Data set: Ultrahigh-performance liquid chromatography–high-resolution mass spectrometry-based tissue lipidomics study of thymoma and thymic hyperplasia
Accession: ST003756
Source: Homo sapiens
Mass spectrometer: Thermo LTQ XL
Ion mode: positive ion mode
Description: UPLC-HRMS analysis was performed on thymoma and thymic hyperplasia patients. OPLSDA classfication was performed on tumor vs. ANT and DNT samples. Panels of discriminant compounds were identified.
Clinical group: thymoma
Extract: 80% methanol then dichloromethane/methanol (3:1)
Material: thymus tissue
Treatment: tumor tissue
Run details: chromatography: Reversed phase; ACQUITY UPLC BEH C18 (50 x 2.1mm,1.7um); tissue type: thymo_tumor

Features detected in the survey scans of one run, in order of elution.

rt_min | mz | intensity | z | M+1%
11.72 | 823.635 | 1.6e4 | - | -
11.72 | 789.742 | 9.4e3 | - | -
11.75 | 762.502 | 1.2e4 | - | -
11.75 | 796.558 | 9.3e3 | - | -
11.77 | 788.579 | 1.1e5 | 1 | 45
11.77 | 788.746 | 2.0e4 | - | -
11.77 | 788.424 | 1.7e4 | 1 | 61
11.77 | 812.643 | 1.7e4 | - | -
11.77 | 198.732 | 1.3e4 | - | -
11.77 | 811.718 | 1.0e4 | - | -
11.77 | 759.603 | 9.9e3 | 1 | 68
11.78 | 864.644 | 5.3e4 | 1 | 60
11.78 | 788.472 | 2.4e4 | 1 | 49
11.78 | 655.524 | 1.1e4 | - | -
11.80 | 788.688 | 7.8e4 | - | -
11.80 | 788.674 | 6.6e4 | 1 | 50
11.80 | 788.537 | 5.7e4 | 1 | 49
11.80 | 810.595 | 5.4e4 | 1 | 29
11.80 | 792.624 | 4.1e4 | - | -
11.80 | 197.157 | 3.0e4 | 2 | 15
11.80 | 196.858 | 2.4e4 | - | -
11.80 | 762.541 | 2.0e4 | - | -
11.80 | 811.745 | 1.9e4 | - | -
11.80 | 811.583 | 1.5e4 | - | -
11.80 | 788.371 | 1.2e4 | 3 | 219
11.80 | 789.760 | 1.2e4 | 1 | 45
11.80 | 788.873 | 1.1e4 | 2 | 67
11.80 | 789.021 | 1.0e4 | 2 | 147
11.82 | 789.595 | 8.0e4 | 1 | 30
11.82 | 822.633 | 2.7e4 | - | -
11.82 | 788.494 | 2.4e4 | 3 | 71
11.82 | 788.448 | 1.4e4 | 3 | 110
11.82 | 198.738 | 1.4e4 | - | -
11.82 | 790.693 | 1.2e4 | - | -
11.82 | 429.115 | 1.1e4 | - | -
11.82 | 787.617 | 9.7e3 | - | -
11.82 | 788.353 | 9.2e3 | 2 | 111
11.83 | 811.643 | 4.2e4 | - | -
11.83 | 812.705 | 1.8e4 | - | -
11.83 | 789.721 | 1.5e4 | - | -
11.83 | 197.282 | 1.3e4 | - | -
11.83 | 789.773 | 1.2e4 | - | -
11.85 | 789.507 | 2.0e4 | - | -
11.85 | 788.396 | 1.6e4 | 2 | 75
11.85 | 788.848 | 1.6e4 | 2 | 48
11.85 | 788.413 | 1.6e4 | 2 | 71
11.85 | 788.380 | 1.4e4 | 2 | 86
11.85 | 811.553 | 1.3e4 | - | -
11.85 | 812.613 | 1.1e4 | - | -
11.85 | 789.747 | 1.1e4 | - | -
11.85 | 788.957 | 1.0e4 | 2 | 101
11.85 | 826.568 | 1.0e4 | 1 | 55
11.85 | 788.291 | 1.0e4 | 2 | 135
11.86 | 198.735 | 1.5e4 | - | -
11.86 | 788.405 | 1.3e4 | 2 | 113
11.86 | 788.324 | 1.3e4 | 2 | 131
11.86 | 794.941 | 1.2e4 | - | -
11.86 | 788.882 | 1.1e4 | 1 | 46
11.86 | 876.587 | 1.1e4 | - | -
11.86 | 811.776 | 1.0e4 | 3 | 108
11.86 | 788.342 | 9.7e3 | 2 | 135
11.88 | 788.549 | 7.6e4 | 1 | 48
11.88 | 789.689 | 4.0e4 | - | -
11.88 | 788.700 | 3.9e4 | - | -
11.88 | 283.741 | 2.0e4 | - | -
11.88 | 197.407 | 1.4e4 | - | -
11.88 | 202.919 | 1.1e4 | - | -
11.88 | 815.675 | 1.1e4 | - | -
11.89 | 788.567 | 5.8e4 | 1 | 51
11.89 | 789.697 | 3.2e4 | - | -
11.89 | 788.483 | 2.7e4 | 1 | 55
11.89 | 788.762 | 2.4e4 | - | -
11.89 | 196.859 | 2.1e4 | - | -
11.89 | 788.318 | 1.2e4 | 2 | 121
11.89 | 791.195 | 1.1e4 | 1 | 39
11.89 | 812.721 | 1.0e4 | - | -
11.91 | 788.338 | 1.1e4 | 1 | 75
11.91 | 788.259 | 9.7e3 | - | -
11.92 | 814.673 | 1.0e5 | - | -
11.92 | 811.703 | 4.6e4 | 1 | 55
11.92 | 811.606 | 2.5e4 | - | -
11.92 | 812.642 | 2.4e4 | - | -
11.92 | 812.629 | 2.1e4 | - | -
11.92 | 790.656 | 1.9e4 | - | -
11.92 | 273.493 | 1.5e4 | - | -
11.92 | 905.586 | 1.5e4 | - | -
11.92 | 789.470 | 1.2e4 | - | -
11.94 | 788.539 | 5.0e4 | - | -
11.94 | 788.709 | 3.1e4 | - | -
11.94 | 788.735 | 2.5e4 | - | -
11.94 | 788.496 | 2.4e4 | 1 | 43
11.94 | 788.748 | 1.9e4 | - | -
11.97 | 839.632 | 6.3e4 | - | -
11.97 | 196.859 | 2.2e4 | - | -
11.97 | 904.581 | 1.9e4 | - | -
11.97 | 833.646 | 1.5e4 | 1 | 54
11.97 | 198.739 | 1.1e4 | - | -
11.98 | 636.554 | 6.3e4 | 1 | 31
11.98 | 788.566 | 3.6e4 | - | -
11.98 | 799.636 | 2.2e4 | - | -
